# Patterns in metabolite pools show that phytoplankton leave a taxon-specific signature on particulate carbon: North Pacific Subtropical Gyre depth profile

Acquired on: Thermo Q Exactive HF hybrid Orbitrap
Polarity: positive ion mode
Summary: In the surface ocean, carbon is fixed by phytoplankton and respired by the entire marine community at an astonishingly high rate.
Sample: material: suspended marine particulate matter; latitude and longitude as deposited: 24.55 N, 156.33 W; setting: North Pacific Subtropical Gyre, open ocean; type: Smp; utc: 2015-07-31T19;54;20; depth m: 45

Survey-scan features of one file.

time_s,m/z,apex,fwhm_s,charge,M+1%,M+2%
505,385.222,4.1e4,2,-,-,-
506,229.199,5.9e4,8,-,-,-
507,195.550,4.8e4,8,-,-,-
507,185.115,4.1e5,14,1,9,-
507,187.127,2.1e5,10,1,10,-
507,188.564,2.0e5,3,-,-,-
507,107.071,1.1e5,19,-,-,-
507,319.054,1.1e5,13,1,14,-
507,217.089,9.3e4,19,-,-,-
507,216.096,8.2e4,8,-,-,-
507,167.549,7.0e4,13,-,-,-
507,294.000,6.8e4,19,-,-,-
507,250.178,6.6e4,7,-,-,-
507,209.077,5.7e4,17,-,-,-
507,196.550,5.7e4,15,-,-,-
507,309.131,4.0e4,9,-,-,-
507,215.090,1.1e5,24,-,-,-
507,180.073,9.8e4,17,-,-,-
507,274.090,7.1e4,6,2,23,-
507,189.060,6.5e4,12,-,-,-
507,273.254,5.3e4,8,-,-,-
507,339.069,4.4e4,8,-,-,-
508,95.050,6.0e5,5,1,5,-
508,199.181,2.9e5,11,1,11,-
508,224.012,2.4e5,2,-,-,-
508,127.039,2.0e5,1,-,-,-
508,198.185,2.0e5,12,1,16,16
508,228.232,1.2e5,6,1,15,-
508,186.185,9.0e4,19,1,15,-
508,213.160,4.6e4,18,-,-,-
508,156.991,1.5e5,4,-,-,-
508,131.035,4.5e4,16,-,-,-
508,333.206,4.5e4,7,-,-,-
509,199.988,5.0e5,3,-,-,-
510,316.249,1.2e5,3,1,14,-
510,164.136,1.0e5,18,-,-,-
510,415.212,4.3e4,3,-,-,-
510,528.375,3.9e4,5,-,-,-
511,111.044,3.3e5,2,-,-,-
511,141.047,3.2e5,1,-,-,-
511,99.045,2.3e5,1,-,-,-
511,126.055,2.1e5,3,-,-,-
511,110.060,1.8e5,1,-,-,-
511,96.045,1.7e5,1,-,-,-
511,113.060,1.6e5,6,-,-,-
511,130.086,1.5e5,1,-,-,-
511,123.056,1.1e5,1,-,-,-
511,102.055,8.0e4,1,-,-,-
511,231.116,8.0e4,2,-,-,-
511,128.071,6.4e4,1,-,-,-
511,98.061,6.0e4,2,-,-,-
511,113.024,5.9e4,1,-,-,-
511,112.076,5.6e4,1,-,-,-
511,114.055,4.9e4,2,-,-,-
511,104.071,4.7e4,2,-,-,-
511,180.160,4.2e4,4,-,-,-
511,143.070,3.9e4,2,-,-,-
511,172.170,1.2e5,4,-,-,-
511,351.217,7.1e4,3,1,26,-
511,276.015,4.6e4,6,-,-,-
512,111.021,3.1e5,16,-,-,-
512,440.286,9.5e4,4,1,25,-
513,199.988,4.8e5,3,1,5,-
513,188.564,1.6e5,10,-,-,-
513,199.169,1.3e5,4,1,12,-
513,123.046,7.9e4,3,-,-,-
513,216.096,6.7e4,6,-,-,-
513,349.195,6.4e4,4,1,24,-
513,269.211,5.2e4,9,-,-,-
514,111.117,5.6e4,5,-,-,-
514,328.212,4.1e4,3,-,-,-
514,372.275,4.9e4,3,-,-,-
514,348.259,4.5e4,6,-,-,-
515,95.050,4.5e5,7,-,-,-
516,356.243,2.5e5,3,1,22,-
516,343.227,1.6e5,4,1,24,-
516,156.991,1.3e5,5,-,-,-
516,333.167,1.2e5,3,1,18,-
516,216.096,9.2e4,8,-,-,-
516,396.275,8.6e4,4,-,-,-
516,284.041,6.0e4,10,-,-,-
516,255.123,5.3e4,3,-,-,-
516,209.117,5.3e4,3,-,-,-
516,361.238,4.6e4,4,-,-,-
516,325.216,4.4e4,5,-,-,-
516,401.230,4.0e4,4,-,-,-
516,599.305,1.2e5,3,1,32,-
516,593.296,1.0e5,2,1,26,-
516,317.196,9.6e4,3,1,19,-
516,615.278,7.1e4,2,1,32,-
516,237.112,5.3e4,3,-,-,-
516,203.604,4.6e4,2,-,-,-
516,610.323,4.6e4,2,-,-,-
516,362.254,4.2e4,2,-,-,-
516,271.003,4.1e4,10,-,-,-
517,181.048,5.1e4,297,-,-,-
517,245.175,3.9e4,3,-,-,-
517,156.991,1.3e5,3,-,-,-
517,612.375,4.6e4,3,1,40,-
518,406.223,5.6e4,3,1,24,-
